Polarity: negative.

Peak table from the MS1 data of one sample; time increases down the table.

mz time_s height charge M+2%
606.075 72 1.7e1 - -
167.891 72 6.1e0 - -
259.016 73 2.9e1 - -
308.081 73 2.1e1 - -
143.051 73 1.9e1 - -
146.042 73 1.1e1 - -
273.089 73 7.1e0 - -
456.947 73 1.8e1 - -
152.898 73 1.7e1 - -
338.069 73 1.5e1 - -
346.029 73 1.4e1 - -
232.880 73 7.1e0 - -
737.920 73 5.2e0 - -
254.080 74 2.9e1 - -
399.942 74 2.3e1 - -
1084.188 74 1.8e1 - -
143.002 74 2.6e1 - -
288.068 74 1.8e1 - -
592.875 74 1.0e1 - -
748.039 75 1.9e1 - -
288.071 75 1.5e1 - -
459.986 75 9.5e0 - -
152.901 76 2.3e1 - -
143.045 76 1.8e1 - -
103.923 76 1.1e1 - -
490.999 76 7.1e0 - -
183.022 77 1.1e1 - -
781.232 78 2.9e1 - -
535.051 78 1.3e1 - -
525.951 79 1.9e1 - -
163.065 79 1.7e1 - -
192.001 79 8.0e0 - -
690.945 79 5.1e0 - -
357.095 79 3.6e1 - -
572.013 79 1.3e1 - -
486.963 80 2.8e1 - -
735.098 80 2.4e1 - -
288.065 80 1.5e1 - -
388.907 80 5.1e0 - -
819.026 80 2.2e1 - -
1086.158 80 2.0e1 - -
472.008 80 1.6e1 - -
507.980 80 1.3e1 - -
576.884 80 1.1e1 - -
720.028 80 1.0e1 - -
818.042 81 3.7e1 - -
801.043 81 3.4e1 - -
345.918 81 2.1e1 - -
1087.144 81 1.1e1 - -
116.013 81 4.1e0 - -
392.046 81 3.6e1 - -
332.017 81 2.9e1 - -
247.843 81 1.9e1 - -
764.098 81 1.2e1 - -
354.065 81 1.1e1 - -
160.007 81 1.1e1 - -
254.081 82 3.1e1 - -
137.009 82 3.9e1 - -
830.006 82 3.7e1 - -
769.059 82 2.9e1 - -
799.054 82 2.2e1 - -
651.987 82 8.1e0 - -
167.024 83 2.6e1 - -
338.078 84 2.0e1 - -
161.990 84 1.7e1 - -
885.969 84 1.0e1 - -
651.987 84 8.1e0 - -
161.986 84 7.1e0 - -
1055.190 85 2.8e1 - -
802.023 85 1.9e1 - -
830.968 85 1.3e1 - -
719.070 86 3.1e1 - -
273.098 86 2.0e1 - -
459.966 86 1.0e1 - -
153.067 86 8.1e0 - -
274.994 86 2.6e1 - -
691.040 86 7.7e0 - -
160.010 87 3.2e1 - -
1107.071 87 1.3e1 - -
226.884 87 1.2e1 - -
433.961 87 7.1e0 - -
179.049 87 3.8e1 - -
665.128 87 3.0e1 - -
773.048 87 1.3e1 - -
232.955 87 1.1e1 - -
1093.062 87 9.5e0 - -
339.077 87 9.1e0 - -
289.073 87 7.1e0 - -
1024.141 88 2.0e1 - -
441.996 88 1.2e1 - -
1088.172 88 1.2e1 - -
722.021 88 9.1e0 - -
637.131 88 3.9e1 - -
651.126 88 3.8e1 - -
764.052 88 3.4e1 - -
689.087 88 1.9e1 - -
255.089 88 1.6e1 - -
883.964 88 8.8e0 - -
750.044 89 3.4e1 - -
799.059 89 3.3e1 - -
1087.191 89 3.0e1 - -
554.925 89 1.8e1 - -
135.976 89 1.6e1 - -
135.058 89 1.4e1 - -
766.059 89 1.3e1 - -
487.964 89 1.1e1 - -
651.988 89 1.0e1 - -
309.084 89 1.0e1 - -
794.077 89 6.1e0 - -
179.051 89 3.9e1 - -
146.045 89 2.1e1 - -
210.013 89 1.5e1 - -
1025.123 89 1.2e1 - -
354.069 90 2.9e1 - -
440.956 90 1.4e1 - -
848.001 90 1.2e1 - -
168.896 90 8.1e0 - -
523.975 90 3.0e1 - -
696.122 90 1.6e1 - -
789.032 90 1.4e1 - -
488.992 90 1.3e1 - -
489.966 90 5.1e0 - -
135.973 91 3.1e1 - -
719.095 91 2.9e1 - -
116.930 91 1.3e1 - -
453.972 91 5.1e0 - -
195.035 91 1.9e1 - -
751.064 91 1.4e1 - -
812.982 91 1.1e1 - -
290.989 92 1.7e1 - -
1023.116 92 1.5e1 - -
832.976 92 9.1e0 - -
896.989 92 8.5e0 - -
101.027 92 6.1e0 - -
779.083 92 2.7e1 - -
428.942 92 9.0e0 - -
828.002 93 1.2e1 - -
143.001 93 9.1e0 - -
438.956 93 5.1e0 - -
1223.063 93 5.1e0 - -
538.927 93 3.4e1 - -
720.038 93 1.6e1 - -
183.022 94 1.1e1 - -
386.022 94 1.1e1 - -
576.873 94 1.0e1 - -
111.007 94 1.3e1 - -
757.023 95 1.8e1 - -
152.897 95 3.6e1 - -
422.041 96 1.0e1 - -
362.018 96 1.7e1 - -
103.919 96 1.2e1 - -
402.060 97 1.7e1 - -
229.020 97 6.1e0 - -
438.044 98 2.8e1 - -
487.959 98 1.4e1 - -
168.897 98 1.4e1 - -
718.046 98 6.1e0 - -
161.987 99 3.2e1 - -
196.889 99 1.7e1 - -
1160.076 99 1.6e1 1 -
779.115 99 1.4e1 - -
557.872 99 7.1e0 - -
829.035 99 6.1e0 - -
345.913 99 4.0e1 - -
241.005 99 1.1e1 - -
427.986 99 8.1e0 - -
523.958 100 1.8e1 - -
544.005 101 8.1e0 - -
266.896 101 2.7e1 - -
757.013 101 2.4e1 - -
898.953 101 1.7e1 - -
428.947 101 1.5e1 - -
362.041 102 2.5e1 - -
741.034 102 1.2e1 - -
930.975 102 1.2e1 - -
526.946 102 3.6e1 - -
248.854 102 3.5e1 - -
720.042 102 3.1e1 - -
440.961 103 2.8e1 - -
210.904 103 6.1e0 - -
163.069 103 5.1e0 - -
542.011 104 2.8e1 - -
899.004 104 2.2e1 - -
362.950 104 2.0e1 - -
225.988 104 1.7e1 - -
539.937 104 1.1e1 - -
389.298 104 1.0e1 - -
902.992 104 8.1e0 - -
1188.093 104 7.1e0 - -
290.987 104 3.2e1 - -
1160.070 104 3.2e1 - -
833.012 104 2.8e1 - -
828.009 104 2.2e1 - -
637.931 104 1.1e1 - -
1213.018 104 8.1e0 - -
116.016 104 8.1e0 - -
819.030 105 2.7e1 - -
210.016 105 2.5e1 - -
826.006 105 2.3e1 - -
227.029 105 2.1e1 - -
